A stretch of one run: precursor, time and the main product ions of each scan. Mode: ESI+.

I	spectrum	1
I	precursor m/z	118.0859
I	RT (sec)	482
m/z (Th) & Height \\
98.948 & 17 \\
118.086 & 100 \\

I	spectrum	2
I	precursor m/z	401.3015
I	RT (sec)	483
m/z (Th) & Height \\
127.150 & 9 \\
131.080 & 6 \\
163.075 & 6 \\
181.140 & 10 \\
199.072 & 9 \\
201.069 & 7 \\
217.018 & 6 \\
255.123 & 6 \\
257.124 & 6 \\
260.135 & 6 \\
267.078 & 7 \\
296.292 & 8 \\
299.178 & 6 \\
301.173 & 10 \\
309.345 & 6 \\
314.203 & 9 \\
316.195 & 6 \\
359.201 & 8 \\
398.339 & 9 \\
399.200 & 9 \\
399.304 & 10 \\
401.302 & 100 \\

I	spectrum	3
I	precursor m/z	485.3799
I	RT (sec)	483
m/z (Th) & Height \\
149.062 & 7 \\
163.109 & 7 \\
167.068 & 6 \\
173.149 & 7 \\
185.129 & 8 \\
209.079 & 8 \\
211.134 & 12 \\
239.131 & 9 \\
249.144 & 6 \\
279.076 & 6 \\
284.228 & 5 \\
309.030 & 8 \\
313.161 & 9 \\
353.116 & 8 \\
392.058 & 6 \\
399.286 & 6 \\
419.176 & 7 \\
470.355 & 7 \\
482.382 & 8 \\
483.214 & 5 \\
483.358 & 21 \\
485.374 & 100 \\

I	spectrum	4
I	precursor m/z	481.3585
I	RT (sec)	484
m/z (Th) & Height \\
101.061 & 12 \\
117.089 & 13 \\
118.092 & 9 \\
153.122 & 10 \\
200.976 & 10 \\
207.095 & 15 \\
209.108 & 17 \\
232.199 & 12 \\
237.076 & 15 \\
238.181 & 9 \\
250.112 & 13 \\
251.172 & 11 \\
253.147 & 11 \\
381.136 & 9 \\
383.003 & 10 \\
423.350 & 11 \\
439.328 & 11 \\
460.333 & 10 \\
464.397 & 10 \\
479.262 & 8 \\
479.336 & 53 \\
481.361 & 100 \\

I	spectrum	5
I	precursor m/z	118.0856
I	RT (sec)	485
m/z (Th) & Height \\
98.948 & 37 \\
118.085 & 100 \\

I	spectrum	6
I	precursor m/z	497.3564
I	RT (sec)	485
m/z (Th) & Height \\
95.082 & 13 \\
109.063 & 11 \\
123.046 & 11 \\
123.119 & 12 \\
133.097 & 12 \\
147.116 & 11 \\
196.135 & 12 \\
213.064 & 14 \\
226.064 & 20 \\
249.255 & 11 \\
269.196 & 12 \\
311.179 & 11 \\
313.292 & 14 \\
325.165 & 14 \\
331.262 & 12 \\
381.279 & 21 \\
383.299 & 12 \\
419.379 & 30 \\
423.282 & 18 \\
494.441 & 13 \\
495.347 & 51 \\
497.358 & 100 \\

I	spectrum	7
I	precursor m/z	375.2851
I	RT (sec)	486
m/z (Th) & Height \\
149.059 & 10 \\
153.087 & 6 \\
164.124 & 13 \\
177.161 & 7 \\
187.937 & 7 \\
195.180 & 14 \\
210.200 & 12 \\
304.930 & 3 \\
308.136 & 6 \\
332.171 & 5 \\
334.268 & 8 \\
335.245 & 7 \\
335.300 & 11 \\
353.154 & 5 \\
371.930 & 2 \\
373.200 & 6 \\
373.225 & 9 \\
373.266 & 8 \\
375.284 & 100 \\

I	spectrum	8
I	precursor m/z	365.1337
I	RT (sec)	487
m/z (Th) & Height \\
89.058 & 12 \\
123.081 & 14 \\
137.061 & 11 \\
164.109 & 9 \\
177.163 & 12 \\
197.236 & 17 \\
204.133 & 7 \\
211.066 & 15 \\
227.208 & 5 \\
237.245 & 3 \\
269.248 & 9 \\
279.230 & 12 \\
320.254 & 7 \\
324.788 & 4 \\
331.292 & 8 \\
333.276 & 13 \\
335.184 & 12 \\
343.174 & 7 \\
363.170 & 22 \\
363.290 & 16 \\
363.339 & 9 \\
365.131 & 100 \\

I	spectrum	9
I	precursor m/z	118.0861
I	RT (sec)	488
m/z (Th) & Height \\
98.953 & 14 \\
118.085 & 100 \\

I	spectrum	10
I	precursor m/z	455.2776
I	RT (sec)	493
m/z (Th) & Height \\
116.077 & 10 \\
167.064 & 9 \\
209.080 & 10 \\
215.105 & 15 \\
215.172 & 13 \\
217.148 & 9 \\
223.092 & 6 \\
293.182 & 12 \\
299.262 & 9 \\
327.252 & 8 \\
411.265 & 5 \\
437.390 & 6 \\
438.338 & 4 \\
438.383 & 9 \\
439.381 & 8 \\
453.209 & 17 \\
453.274 & 10 \\
453.349 & 12 \\
455.281 & 100 \\

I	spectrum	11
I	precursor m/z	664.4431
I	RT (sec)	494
m/z (Th) & Height \\
117.089 & 53 \\
142.162 & 45 \\
153.008 & 38 \\
167.113 & 42 \\
177.112 & 45 \\
185.132 & 41 \\
222.085 & 38 \\
233.176 & 61 \\
234.182 & 49 \\
254.286 & 35 \\
283.266 & 73 \\
288.169 & 44 \\
319.119 & 38 \\
357.209 & 86 \\
405.327 & 35 \\
429.081 & 36 \\
440.302 & 36 \\
661.516 & 54 \\
661.961 & 79 \\
662.419 & 41 \\
662.474 & 96 \\
664.438 & 100 \\

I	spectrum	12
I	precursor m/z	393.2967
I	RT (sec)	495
m/z (Th) & Height \\
179.143 & 12 \\
207.096 & 12 \\
225.044 & 7 \\
335.160 & 7 \\
335.252 & 10 \\
347.276 & 15 \\
368.872 & 9 \\
390.300 & 12 \\
391.214 & 7 \\
391.304 & 12 \\
393.292 & 100 \\

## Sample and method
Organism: Homo sapiens
Mass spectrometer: maXis
Preparation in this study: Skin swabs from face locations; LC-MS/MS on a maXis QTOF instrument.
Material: facial skin swab
Treatment: Colgate facial cleanser
Time: day 14, 88 hours after use
Title: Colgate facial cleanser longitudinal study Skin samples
